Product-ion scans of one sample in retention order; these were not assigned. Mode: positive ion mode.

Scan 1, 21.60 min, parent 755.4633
417.224	15
418.253	4
755.463	100

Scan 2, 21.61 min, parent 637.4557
137.138	9
153.072	7
229.107	15
251.189	6
269.192	16
271.234	7
287.194	23
297.183	17
298.194	7
301.214	17
305.214	8
315.195	29
316.187	11
319.238	12
321.219	9
329.213	9
330.229	8
333.206	33
334.208	16
347.222	100
348.229	20
351.227	6
365.235	56
366.225	7
601.438	7
602.448	7
619.462	21
620.441	6

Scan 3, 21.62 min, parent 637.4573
93.068	5
107.084	12
109.133	5
121.104	6
173.128	6
229.109	7
253.202	8
269.185	18
287.197	24
297.178	14
298.183	6
305.214	6
315.197	40
316.213	5
317.200	9
319.216	7
329.210	17
331.231	6
333.202	26
334.207	6
347.219	100
348.221	21
349.240	11
365.229	48
366.228	8
587.480	7
601.413	6
619.455	17

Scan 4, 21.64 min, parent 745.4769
123.116	4
175.144	3
253.187	2
257.157	2
259.241	3
269.180	3
271.212	4
289.204	3
299.197	6
313.217	3
315.192	12
316.196	4
317.220	6
318.214	3
329.210	4
331.226	5
332.226	2
347.221	100
348.224	18
349.240	14
350.241	4
361.232	4
377.236	5
378.235	3
379.249	13
380.254	3
743.499	6
745.486	47

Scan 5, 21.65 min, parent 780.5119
271.207	2
299.194	2
315.197	5
317.213	3
331.224	7
347.221	55
348.224	13
349.237	13
350.238	4
365.237	4
367.246	4
377.236	2
379.247	17
380.254	6
397.258	8
743.472	3
744.472	3
745.487	100
746.489	47
746.675	4
747.484	11
780.519	5

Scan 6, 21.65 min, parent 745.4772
175.150	2
229.162	3
269.184	2
271.208	4
289.222	2
297.180	4
299.202	5
300.202	2
315.196	16
316.199	4
317.211	7
318.210	2
329.215	4
331.227	6
345.203	3
347.220	100
348.224	26
349.237	20
350.241	3
377.227	2
379.250	12
380.255	4
743.469	5
745.482	56

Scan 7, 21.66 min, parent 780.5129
299.200	2
315.199	3
317.214	2
331.227	6
347.220	48
348.224	9
349.235	12
350.238	3
365.230	3
367.250	3
379.247	17
380.252	3
397.258	7
745.487	100
746.489	41
747.491	9
780.519	6

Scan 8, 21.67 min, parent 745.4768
229.157	2
253.194	2
271.198	3
297.182	3
299.202	7
315.194	14
316.195	4
317.209	5
329.214	4
331.226	6
347.222	100
348.225	24
349.234	16
379.249	10
380.247	3
745.484	46

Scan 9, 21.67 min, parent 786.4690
350.231	94
732.886	100
762.643	98
784.469	92

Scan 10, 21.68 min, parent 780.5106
299.200	3
315.192	3
317.212	3
331.229	5
347.221	47
348.223	12
349.235	12
350.232	3
365.232	3
367.246	3
379.248	17
380.247	4
397.254	7
745.487	100
746.488	47
747.489	9
780.515	6

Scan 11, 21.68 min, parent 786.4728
728.336	3
748.089	3
784.594	3
786.476	100

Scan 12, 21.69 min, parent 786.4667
419.245	80
784.466	100

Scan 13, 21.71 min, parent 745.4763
197.124	2
253.202	2
271.204	4
287.198	2
297.185	2
299.194	6
315.198	18
316.200	2
317.211	4
329.214	4
331.227	5
332.231	2
347.220	100
348.223	30
349.238	17
350.236	4
379.244	11
380.245	3
745.486	51

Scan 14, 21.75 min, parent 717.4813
163.158	5
275.225	5
303.220	8
316.187	6
319.215	5
321.237	13
329.206	16
339.254	100
340.256	21
340.329	5
347.221	81
347.323	6
347.357	9
348.227	16
349.241	6
367.271	7
379.248	51
380.247	11

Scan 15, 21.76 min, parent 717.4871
301.214	7
303.226	4
315.184	5
316.206	4
321.243	14
322.243	4
329.201	13
335.218	5
339.250	100
340.255	10
340.363	4
347.221	73
348.219	14
349.235	6
349.300	4
367.217	4
379.247	28
380.255	13
464.791	5
701.533	4

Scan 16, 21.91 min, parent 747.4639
147.150	3
181.087	6
183.127	2
259.259	3
305.143	2
315.185	2
317.206	2
318.213	2
319.230	4
331.190	5
335.221	2
345.194	4
345.293	3
346.692	2
347.238	3
349.250	3
363.214	38
364.220	8
379.248	2
395.242	100
396.244	26
397.239	7
397.368	3
411.266	2
662.414	4
731.466	2

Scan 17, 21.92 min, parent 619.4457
81.071	6
83.098	6
95.084	7
175.146	6
181.145	5
203.184	5
217.190	7
235.206	5
303.231	8
349.253	6
522.333	6
619.453	100

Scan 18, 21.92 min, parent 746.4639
92.937	2
163.112	2
165.129	6
181.087	4
313.180	2
317.205	3
331.195	4
335.227	3
345.199	3
347.227	4
347.327	2
363.213	36
364.218	13
379.244	2
381.240	3
395.240	100
396.242	25
396.350	3
397.243	5
649.419	2

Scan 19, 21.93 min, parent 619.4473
83.086	6
97.112	3
109.066	4
109.102	6
135.120	3
149.138	4
153.130	3
161.135	4
179.142	3
217.195	4
235.207	3
299.200	5
317.206	3
319.259	3
331.216	4
349.237	7
619.455	100

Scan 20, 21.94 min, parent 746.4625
114.120	2
137.135	3
165.127	6
181.088	7
209.082	3
335.210	3
335.266	2
345.207	6
348.241	2
363.214	39
364.211	10
365.228	3
379.237	3
381.435	3
395.240	100
396.246	25
397.245	5

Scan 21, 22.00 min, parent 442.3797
71.049	9
81.069	3
93.069	5
107.085	3
109.098	2
135.116	19
153.127	100
154.131	11

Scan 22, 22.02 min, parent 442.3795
71.049	9
81.070	5
93.069	6
107.087	4
135.115	16
136.119	2
153.127	100
154.130	12

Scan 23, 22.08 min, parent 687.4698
123.118	18
133.097	9
267.211	12
271.200	9
285.218	36
286.221	8
299.206	13
301.212	10
303.232	75
304.239	30
315.195	10
316.204	13
317.208	13
318.215	13
319.225	12
321.242	100
322.245	30
331.224	12
335.224	11
339.250	25
340.245	11
347.214	11
349.236	31
353.239	12
619.434	11
637.456	12
655.444	10
656.462	13

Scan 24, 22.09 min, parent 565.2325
141.092	5
347.237	4
503.232	9
504.246	4
521.267	5
546.543	4
565.237	100

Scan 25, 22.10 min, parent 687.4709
123.119	9
175.146	5
245.187	5
267.214	15
271.209	6
285.221	28
286.222	7
299.196	11
303.232	74
304.236	14
315.215	7
316.193	5
317.211	24
318.207	5
319.228	7
321.242	100
322.245	31
331.225	15
332.229	5
335.220	11
339.252	15
340.254	6
349.233	18
619.442	8
637.443	11
638.450	6
655.447	12
656.449	7

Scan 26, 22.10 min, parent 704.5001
257.222	9
267.210	15
285.224	35
303.233	67
304.232	18
317.216	15
321.238	100
322.250	32
331.232	11
335.226	15
339.250	17
349.234	24
350.236	13
353.236	13
367.245	15
619.423	10
637.452	13
638.446	15
639.433	9
655.456	25
655.567	10
656.439	16
669.457	18
670.479	8
686.499	16
687.472	88
688.482	37
689.470	11

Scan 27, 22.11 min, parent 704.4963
149.129	7
267.213	9
271.198	7
285.217	26
286.225	13
291.229	9
299.201	7
303.231	63
304.229	9
317.209	14
321.241	100
322.246	27
331.224	13
335.222	9
339.257	20
349.241	26
367.248	16
619.439	12
637.442	13
638.443	18
655.455	27
656.453	14
669.467	19
670.467	9
686.457	8
687.482	77
688.487	38
689.490	13

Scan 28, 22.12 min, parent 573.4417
95.088	11
107.085	7
109.099	9
109.130	5
123.116	17
131.110	5
133.098	13
135.121	12
147.116	6
149.128	11
161.155	5
187.138	5
201.155	7
221.157	10
222.192	7
243.173	5
267.210	12
285.216	28
286.237	6
303.230	100
304.239	21
321.244	33
321.313	7
322.241	15
339.260	9
340.255	6
379.311	5
555.445	5

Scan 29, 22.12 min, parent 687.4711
123.115	10
133.099	5
253.195	5
257.235	6
267.209	13
271.203	8
285.220	26
286.223	8
299.202	18
300.204	5
303.231	78
304.234	17
317.208	25
318.209	5
321.242	100
322.245	28
331.225	18
335.220	17
339.251	21
340.253	6
349.234	28
350.242	8
367.241	7
619.439	5
637.443	10
655.454	11
669.458	5
687.478	17

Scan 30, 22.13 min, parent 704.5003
123.116	6
267.207	10
271.200	10
285.223	20
299.199	10
303.229	55
304.234	13
317.207	15
321.241	100
322.249	21
331.228	11
335.225	8
339.253	13
340.243	7
349.233	31
350.239	10
353.234	8
367.243	10
637.439	13
637.540	7
655.455	18
656.457	17
669.465	8
670.498	8
686.460	6
687.478	62
688.482	33
689.481	12

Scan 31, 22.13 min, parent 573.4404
93.069	7
107.083	8
109.101	16
119.083	10
123.117	31
135.116	11
145.099	10
159.118	15
161.130	9
163.144	7
175.143	7
179.158	7
187.149	7
211.149	7
217.185	7
221.156	11
234.147	7
239.171	7
257.228	14
267.210	7
275.236	10
285.225	26
297.132	7
303.232	100
304.236	33
321.242	60
322.238	12
339.250	12

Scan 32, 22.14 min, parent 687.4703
123.118	6
175.149	4
253.193	5
267.209	10
271.205	6
285.220	21
286.223	6
291.229	6
299.199	13
303.232	62
304.232	15
317.210	21
318.211	4
319.221	4
321.242	100
322.245	20
331.224	15
335.222	7
339.251	17
349.237	27
350.236	7
367.247	5
619.430	4
637.444	6
638.443	4
655.454	7
656.448	3
669.464	4

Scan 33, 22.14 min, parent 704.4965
123.115	5
267.207	6
285.220	19
286.218	6
291.230	6
299.202	10
303.231	41
304.237	8
317.207	14
318.213	6
321.241	100
321.327	8
322.244	21
331.229	11
335.221	8
339.257	14
349.237	28
350.235	6
367.244	14
637.452	7
637.532	5
638.440	7
655.464	12
656.451	8
669.469	5
687.479	60
688.489	29
689.503	8

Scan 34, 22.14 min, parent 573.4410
81.069	5
95.086	10
109.100	6
121.103	10
123.116	15
133.101	6
135.118	6
149.090	6
149.135	8
158.819	5
161.148	7
163.112	5
201.163	8
221.157	8
233.154	8
235.203	6
247.160	5
257.228	13
267.214	7
268.227	6
275.244	9
285.226	21
303.234	100
304.236	26
321.241	42
322.239	14
339.245	7
340.256	6

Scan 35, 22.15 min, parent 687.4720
123.116	6
175.148	4
229.157	3
253.195	4
267.209	9
271.206	6
281.186	3
285.219	16
291.230	7
299.200	12
300.203	3
303.230	54
304.234	12
313.216	4
317.208	16
318.215	3
321.242	100
322.243	18
331.227	16
332.227	4
335.226	5
339.250	10
349.236	30
350.243	6
367.244	5
619.439	3
637.440	3
655.453	5

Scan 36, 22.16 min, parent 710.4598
349.287	10
481.273	9
710.464	100

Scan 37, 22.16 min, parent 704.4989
123.117	4
267.212	5
285.220	8
291.232	5
299.199	7
300.202	3
303.231	31
304.241	6
313.217	4
313.259	3
317.212	8
319.223	3
321.241	100
322.244	25
331.228	12
335.226	3
339.252	10
349.232	26
350.238	9
367.245	8
638.448	3
655.451	4
656.453	4
669.479	7
670.484	3
687.476	48
688.480	27
689.485	5

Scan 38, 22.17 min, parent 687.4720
123.117	4
175.146	3
229.158	3
253.194	3
267.208	5
271.204	6
285.220	12
289.219	3
291.230	4
299.200	12
300.203	3
303.230	49
304.235	9
313.217	4
317.208	13
321.242	100
322.244	19
331.227	15
332.228	4
335.220	3
339.250	10
349.235	29
350.239	7
367.248	5
637.443	2
655.454	3
669.473	2
687.478	11

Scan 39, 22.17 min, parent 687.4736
123.118	4
175.148	4
229.156	3
253.192	4
267.211	4
271.204	7
281.189	2
285.220	11
289.214	2
291.232	4
299.200	12
303.232	49
304.234	10
313.215	4
317.209	15
318.213	2
321.242	100
322.245	23
331.226	18
332.228	4
339.252	8
349.236	32
350.242	7
367.250	5
637.440	2
655.455	2
669.470	3
687.480	10

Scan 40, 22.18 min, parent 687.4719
109.100	2
123.115	5
175.146	3
211.148	2
229.157	2
253.192	5
263.199	2
267.209	4
271.205	7
285.221	9
289.217	2
291.229	5
299.200	11
300.203	2
303.231	50
304.235	9
313.216	3
317.210	13
318.214	3
321.242	100
322.245	21
331.226	17
332.230	3
339.253	8
349.237	32
350.242	8
367.244	6
687.481	13

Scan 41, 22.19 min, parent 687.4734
123.116	4
175.148	3
229.155	2
253.194	4
267.209	4
271.207	6
281.188	2
285.222	9
291.227	6
299.200	12
300.202	3
303.231	44
304.234	10
313.216	4
317.209	13
318.213	3
321.242	100
322.244	20
331.226	17
332.232	4
339.255	6
349.238	33
350.242	7
367.248	5
669.466	2
687.481	10

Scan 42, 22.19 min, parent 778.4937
121.118	6
127.114	6
166.160	5
181.080	5
183.097	6
345.190	8
349.258	6
363.215	29
364.224	8
367.300	6
395.109	5
395.241	100
395.366	6
396.247	20
397.259	70
398.263	10
398.342	5
412.264	5
615.486	4
763.494	5

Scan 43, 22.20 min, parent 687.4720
109.102	2
123.116	4
175.148	4
229.158	4
253.194	4
267.212	2
271.203	7
281.191	3
285.220	8
289.214	2
291.232	5
299.200	13
300.204	2
303.231	49
304.235	10
313.219	4
317.211	12
321.242	100
322.244	23
323.254	3
331.226	18
332.230	4
339.255	7
349.237	32
350.241	7
367.246	5
669.469	2
687.482	12

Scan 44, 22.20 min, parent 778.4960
137.127	3
161.128	3
165.124	4
181.084	5
181.144	3
184.075	4
259.134	3
314.153	4
317.208	3
329.204	4
331.189	4
331.228	4
337.227	3
345.197	3
347.222	5
363.220	31
363.290	6
364.229	9
368.270	3
395.246	100
396.253	22
397.256	51
398.260	7

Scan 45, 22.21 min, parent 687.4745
95.085	2
123.116	4
175.147	5
229.158	3
253.191	4
267.208	3
271.204	6
281.188	2
285.218	8
291.229	6
299.200	13
300.211	2
303.231	46
304.234	10
313.219	4
317.209	10
318.209	3
321.242	100
322.244	19
323.247	2
331.226	20
332.228	5
339.254	6
349.239	32
350.240	8
367.245	6
669.472	3
687.474	12

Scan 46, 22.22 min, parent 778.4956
137.132	6
137.173	2
181.088	4
181.118	3
199.092	3
285.208	2
317.222	2
335.220	2
345.206	4
347.220	2
363.213	20
364.219	5
364.268	3
365.224	2
395.240	100
396.246	25
397.258	23
398.295	3

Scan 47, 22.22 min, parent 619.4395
97.105	64
119.086	52
133.102	73
147.116	41
161.156	61
179.147	39
243.217	53
317.254	59
349.233	100

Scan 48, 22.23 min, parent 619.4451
81.072	3
83.085	3
95.084	2
97.100	5
109.102	3
111.120	3
133.094	3
137.128	3
147.113	3
165.132	3
173.173	3
175.137	3
176.188	2
179.137	3
217.199	5
257.222	2
262.140	3
271.205	3
299.205	4
300.186	2
317.212	4
331.230	2
335.224	3
349.248	4
526.251	3
601.459	4
602.486	3
619.454	100

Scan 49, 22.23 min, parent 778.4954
137.132	3
165.125	2
181.084	3
331.187	3
331.225	2
345.201	2
363.219	23
364.220	4
395.242	100
396.244	23
397.252	10

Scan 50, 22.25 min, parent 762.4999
153.132	3
277.209	4
287.203	3
288.211	3
290.928	3
311.183	3
313.309	3
315.193	3
329.207	8
330.194	3
347.220	100
348.225	14
349.227	10
350.229	3
361.229	5
365.308	3
367.248	13
367.302	3
368.233	4
370.293	3
379.248	81
380.254	11
397.254	5
398.249	3

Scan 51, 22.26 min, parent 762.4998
287.182	3
301.221	4
315.187	5
317.255	3
329.212	11
330.217	6
331.231	3
347.222	100
348.227	27
349.238	9
350.255	3
365.233	3
366.217	3
367.261	5
368.291	3
379.249	89
380.253	26
381.256	4
397.259	4
616.328	3
686.443	3

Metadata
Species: Eremophila abietina
Acquired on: micrOTOF-Q II
Phylogenetic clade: h11
Setting: eremean
Material: leaf extract
Data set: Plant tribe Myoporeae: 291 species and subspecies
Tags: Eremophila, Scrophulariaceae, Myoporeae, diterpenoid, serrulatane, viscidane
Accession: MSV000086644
